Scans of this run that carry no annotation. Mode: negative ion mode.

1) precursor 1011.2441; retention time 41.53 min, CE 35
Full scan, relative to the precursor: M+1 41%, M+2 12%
504.826 225
581.436 117
940.381 188
967.437 285
980.872 151
990.875 999
992.548 231
993.401 517

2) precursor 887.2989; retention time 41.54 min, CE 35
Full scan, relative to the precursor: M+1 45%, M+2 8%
253.046 75
286.070 147
320.228 63
371.151 59
377.185 751
378.325 333
383.061 70
495.275 118
511.059 272
573.825 231
577.460 48
604.404 109
630.146 288
631.986 999
633.179 612
649.674 360
724.567 179
794.937 81
796.483 164
832.888 353
843.361 379
851.438 68
855.665 48
869.186 283
869.883 123
872.138 330

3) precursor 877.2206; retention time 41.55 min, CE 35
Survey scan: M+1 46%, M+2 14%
341.207 342
365.066 57
367.085 71
382.975 217
385.229 145
386.432 59
505.010 149
517.239 56
529.345 412
530.335 174
535.339 56
547.193 280
548.275 78
553.259 354
554.194 269
565.266 214
589.145 57
602.971 73
603.846 52
625.122 120
633.483 91
655.365 393
656.155 152
715.222 999
716.284 457
859.510 108
860.605 119
863.108 83

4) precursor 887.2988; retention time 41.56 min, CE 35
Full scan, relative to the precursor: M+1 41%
304.986 338
501.368 115
562.659 193
632.276 999
633.166 142
659.402 175
828.264 241
842.491 207
854.846 76
868.996 126
869.639 252

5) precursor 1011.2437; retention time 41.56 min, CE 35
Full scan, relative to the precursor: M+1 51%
567.348 186
723.160 670
753.318 231
789.401 652
820.380 999
845.572 230
849.389 623
978.262 165
980.574 516
981.532 134
992.663 190
993.303 826

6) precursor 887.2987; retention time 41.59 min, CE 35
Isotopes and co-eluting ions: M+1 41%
346.903 161
619.199 136
633.013 460
663.398 94
668.444 443
718.030 79
725.309 178
757.612 313
781.630 145
823.715 109
829.714 999
843.650 222
871.672 98

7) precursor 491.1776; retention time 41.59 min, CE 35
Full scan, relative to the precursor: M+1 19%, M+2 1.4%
179.104 61
223.146 59
241.033 45
249.142 441
267.126 769
283.168 343
315.139 411
429.367 508
431.192 500
445.153 41
447.235 46
473.294 999

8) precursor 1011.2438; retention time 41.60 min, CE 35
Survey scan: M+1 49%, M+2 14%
614.606 170
801.174 212
805.561 109
831.098 379
848.336 260
867.176 172
907.108 999
923.981 378
929.168 172
966.527 180
967.801 117
979.062 133
985.998 489
992.522 301
993.571 939

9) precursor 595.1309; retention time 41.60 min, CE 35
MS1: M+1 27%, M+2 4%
173.017 50
191.077 42
197.100 46
223.175 115
265.136 50
327.200 147
371.078 783
389.137 136
397.098 999
576.890 52

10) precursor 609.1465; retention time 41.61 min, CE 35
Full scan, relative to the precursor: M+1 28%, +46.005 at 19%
255.059 104
257.078 100
284.070 432
285.099 999
286.172 145
309.188 43
327.195 73
393.161 47
429.173 758
430.215 146
447.134 84
489.160 66

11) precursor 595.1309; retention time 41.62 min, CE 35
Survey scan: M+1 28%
173.010 61
197.027 52
223.158 93
265.100 60
327.188 118
353.126 64
371.164 796
389.203 93
397.069 999
576.910 45

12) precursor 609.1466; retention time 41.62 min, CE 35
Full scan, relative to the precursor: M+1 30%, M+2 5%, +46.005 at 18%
255.159 91
257.153 113
284.095 446
285.090 999
286.139 129
309.209 40
327.184 84
393.163 41
429.182 778
430.287 149
447.168 85
489.229 50

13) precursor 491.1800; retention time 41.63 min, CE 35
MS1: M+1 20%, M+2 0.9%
179.085 48
223.103 81
231.058 42
249.149 551
267.161 919
283.126 377
315.210 470
349.226 46
429.204 621
431.248 544
445.138 92
455.202 41
473.284 999

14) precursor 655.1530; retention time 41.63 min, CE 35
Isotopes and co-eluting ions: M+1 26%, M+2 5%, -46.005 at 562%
238.860 498
244.799 141
283.308 159
363.236 184
401.246 542
413.208 119
440.443 119
456.833 210
483.227 172
493.258 434
507.278 198
509.372 553
510.448 396
525.236 630
551.036 228
559.366 202
569.313 887
607.263 579
609.185 755
610.654 533
611.281 296
613.131 168
619.311 358
625.500 373
632.865 180
636.383 723
637.293 999
638.484 112

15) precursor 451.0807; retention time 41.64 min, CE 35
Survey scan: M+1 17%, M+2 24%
253.049 999

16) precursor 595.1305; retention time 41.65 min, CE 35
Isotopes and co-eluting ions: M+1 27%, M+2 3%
173.061 61
197.072 62
223.147 85
327.226 145
353.069 43
371.077 859
372.037 42
389.093 144
397.044 999

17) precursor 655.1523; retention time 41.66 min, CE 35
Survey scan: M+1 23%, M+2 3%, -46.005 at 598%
241.032 192
330.045 67
348.864 70
387.274 124
402.405 118
433.220 81
467.317 62
468.455 68
492.341 109
507.306 87
509.160 92
517.470 82
526.295 128
533.316 97
552.384 68
564.277 77
569.354 77
607.578 69
609.112 88
611.258 457
611.907 70
616.941 175
619.195 564
625.154 172
625.768 212
635.328 83
636.812 999
639.410 77

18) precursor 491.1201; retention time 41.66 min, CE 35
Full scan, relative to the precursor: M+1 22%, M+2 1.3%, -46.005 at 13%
249.147 229
267.160 438
283.083 999
315.170 234
429.217 297
431.299 264
445.207 240
473.255 521

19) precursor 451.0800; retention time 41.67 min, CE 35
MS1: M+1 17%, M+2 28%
253.046 999

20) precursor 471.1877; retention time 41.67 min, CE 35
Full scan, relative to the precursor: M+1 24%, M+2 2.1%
187.053 198
213.005 140
214.993 159
216.045 127
222.967 139
238.938 104
241.183 92
253.195 163
295.092 303
314.049 158
320.031 139
339.193 397
341.232 175
345.055 222
363.003 140
367.110 828
369.323 328
388.395 139
389.340 136
395.384 139
409.089 207
453.348 999

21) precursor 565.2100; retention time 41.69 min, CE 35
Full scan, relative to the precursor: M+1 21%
197.057 63
241.177 262
283.154 65
313.151 67
343.148 431
367.123 67
371.173 138
403.160 999

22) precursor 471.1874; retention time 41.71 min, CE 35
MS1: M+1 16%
229.082 82
241.208 70
253.029 92
291.272 365
295.336 105
303.056 89
320.133 163
341.032 442
355.070 128
367.126 288
375.148 81
379.138 129
384.472 70
387.158 142
389.246 312
395.277 185
409.074 76
415.110 179
424.970 999
427.288 151
434.118 93
453.129 155

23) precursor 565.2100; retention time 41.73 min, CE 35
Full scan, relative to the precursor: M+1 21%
197.165 63
241.173 264
283.091 51
313.056 77
343.226 437
367.190 123
371.147 138
403.200 999

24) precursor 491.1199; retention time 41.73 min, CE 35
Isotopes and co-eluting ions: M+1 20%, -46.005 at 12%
267.136 47
283.102 999
445.105 245
473.339 63

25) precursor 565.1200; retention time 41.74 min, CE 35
197.126 47
241.085 276
283.220 53
313.174 52
343.133 354
367.126 97
371.164 125
403.179 999

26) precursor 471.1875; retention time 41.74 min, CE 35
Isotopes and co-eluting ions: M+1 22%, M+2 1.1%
185.028 168
209.117 93
223.204 168
243.188 93
246.247 125
247.176 153
268.999 125
291.184 414
293.316 317
299.096 109
306.327 223
309.226 85
315.092 406
327.254 143
341.240 286
367.105 239
383.359 111
388.325 102
389.218 110
399.363 179
409.363 222
413.475 501
425.369 76
426.302 273
435.128 237
448.382 153
449.693 999

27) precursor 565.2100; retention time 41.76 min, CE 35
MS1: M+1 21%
197.050 50
241.179 250
283.132 53
313.122 69
343.146 404
367.164 168
371.134 177
403.187 999

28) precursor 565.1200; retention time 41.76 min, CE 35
197.184 45
241.171 224
283.123 46
313.110 64
343.153 394
367.178 189
371.133 141
403.173 999

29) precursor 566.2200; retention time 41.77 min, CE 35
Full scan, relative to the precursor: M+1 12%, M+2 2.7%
197.195 45
241.162 204
313.116 57
343.180 365
344.234 56
367.109 139
371.104 148
403.195 999
404.170 150

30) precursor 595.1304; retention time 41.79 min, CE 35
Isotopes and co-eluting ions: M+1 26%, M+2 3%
173.037 56
197.080 68
223.142 97
265.081 52
269.097 50
270.143 53
291.070 59
327.180 180
353.124 50
371.056 630
389.142 154
397.064 999

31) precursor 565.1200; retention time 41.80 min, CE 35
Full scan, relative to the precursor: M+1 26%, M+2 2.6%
197.096 100
241.087 279
283.223 54
313.127 71
327.209 63
343.195 416
367.109 432
371.113 355
389.139 45
403.161 999

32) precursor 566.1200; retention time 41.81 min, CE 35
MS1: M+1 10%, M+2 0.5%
172.970 41
197.137 66
241.124 207
283.132 52
313.093 47
327.142 41
343.175 337
344.264 56
367.091 367
368.125 48
371.024 353
403.152 999
404.222 139

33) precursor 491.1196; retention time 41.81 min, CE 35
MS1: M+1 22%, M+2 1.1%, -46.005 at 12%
267.199 85
283.091 673
284.170 999
429.273 45
431.326 61
445.104 75
446.265 330
473.260 100

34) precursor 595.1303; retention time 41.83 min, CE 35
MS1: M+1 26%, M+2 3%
172.946 49
197.087 60
223.152 120
265.113 57
270.124 51
327.154 140
353.136 66
371.118 659
389.192 133
397.133 999
576.800 40

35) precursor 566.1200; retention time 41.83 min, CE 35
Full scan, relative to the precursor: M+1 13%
172.990 71
197.144 83
241.147 191
313.089 53
327.176 76
343.197 281
344.254 59
367.078 727
368.196 43
371.087 568
372.130 50
389.204 71
403.201 999
404.266 126

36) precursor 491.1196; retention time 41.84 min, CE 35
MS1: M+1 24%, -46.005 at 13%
267.044 64
283.107 839
284.153 999
445.124 116
446.233 327
473.214 44

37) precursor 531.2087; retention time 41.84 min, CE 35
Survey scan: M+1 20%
387.312 999
429.342 325
469.233 77

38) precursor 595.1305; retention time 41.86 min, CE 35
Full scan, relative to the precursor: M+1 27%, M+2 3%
173.024 63
190.972 42
197.127 56
223.052 102
265.148 50
270.189 41
327.175 151
353.086 67
371.155 717
389.115 122
397.058 999

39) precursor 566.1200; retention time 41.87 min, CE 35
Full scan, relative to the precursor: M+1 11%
172.888 108
193.139 71
197.128 86
241.155 174
265.201 50
323.152 43
327.078 121
343.187 232
367.104 999
368.147 110
371.062 785
372.150 92
389.083 114
403.177 615
404.235 102
547.006 55

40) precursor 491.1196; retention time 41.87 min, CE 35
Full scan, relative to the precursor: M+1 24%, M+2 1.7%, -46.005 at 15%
283.098 546
284.133 999
445.738 128
446.341 265

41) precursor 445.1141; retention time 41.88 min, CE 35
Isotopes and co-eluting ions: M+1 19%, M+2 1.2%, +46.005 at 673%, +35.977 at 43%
268.069 64
282.209 342
283.103 999
325.155 92

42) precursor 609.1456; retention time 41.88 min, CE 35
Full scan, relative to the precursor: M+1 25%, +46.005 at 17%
240.938 41
255.113 159
257.157 153
283.331 84
284.083 617
285.066 999
309.179 66
327.175 236
339.138 52
367.275 59
369.260 44
371.105 137
385.135 56
411.084 90
429.146 951
445.444 50
446.320 64
447.162 136
489.341 48
565.133 90

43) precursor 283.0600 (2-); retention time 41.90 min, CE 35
268.027 999

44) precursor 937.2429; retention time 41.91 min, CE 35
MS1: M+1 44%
343.218 52
446.818 194
504.488 220
525.768 178
609.086 63
611.383 84
612.360 721
613.006 99
615.254 148
619.388 109
649.200 84
694.200 66
705.051 189
712.794 126
725.197 71
745.499 58
775.108 435
799.185 58
879.834 63
892.562 189
906.671 68
919.332 999

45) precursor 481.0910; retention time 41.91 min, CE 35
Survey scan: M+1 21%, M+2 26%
283.113 999

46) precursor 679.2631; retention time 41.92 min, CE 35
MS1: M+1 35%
273.218 142
317.157 142
335.139 999
343.144 49
575.268 57
619.292 266
647.340 62

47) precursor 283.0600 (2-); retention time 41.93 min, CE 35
268.030 999

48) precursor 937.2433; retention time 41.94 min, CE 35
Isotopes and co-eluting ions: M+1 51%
434.880 168
551.219 69
562.365 84
563.205 174
565.102 122
567.808 220
613.285 930
650.326 199
652.383 337
686.295 84
713.747 276
774.254 222
775.176 999
792.789 250
807.740 238
821.329 351
831.625 266
842.455 145
849.399 76
851.250 146
864.672 69
883.204 327
892.299 183
893.142 373
906.258 999
918.613 182

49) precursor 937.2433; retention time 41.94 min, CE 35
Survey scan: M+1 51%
275.057 151
341.034 206
464.292 162
487.549 127
488.963 151
613.384 372
713.449 544
771.592 265
775.974 622
786.085 557
840.536 303
876.101 128
879.883 999
889.734 176
900.432 709
902.231 715
906.045 521
919.771 128

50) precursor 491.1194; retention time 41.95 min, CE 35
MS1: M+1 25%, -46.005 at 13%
283.071 808
284.096 620
285.156 999
445.239 57
447.091 580
475.272 40

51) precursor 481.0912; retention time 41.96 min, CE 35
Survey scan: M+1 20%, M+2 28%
283.098 999

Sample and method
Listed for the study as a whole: food metagenome, blank sample
MS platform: LTQ-FT (Thermo Fisher Scientific)
Run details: organism: food metagenome; food: Tofu
Title: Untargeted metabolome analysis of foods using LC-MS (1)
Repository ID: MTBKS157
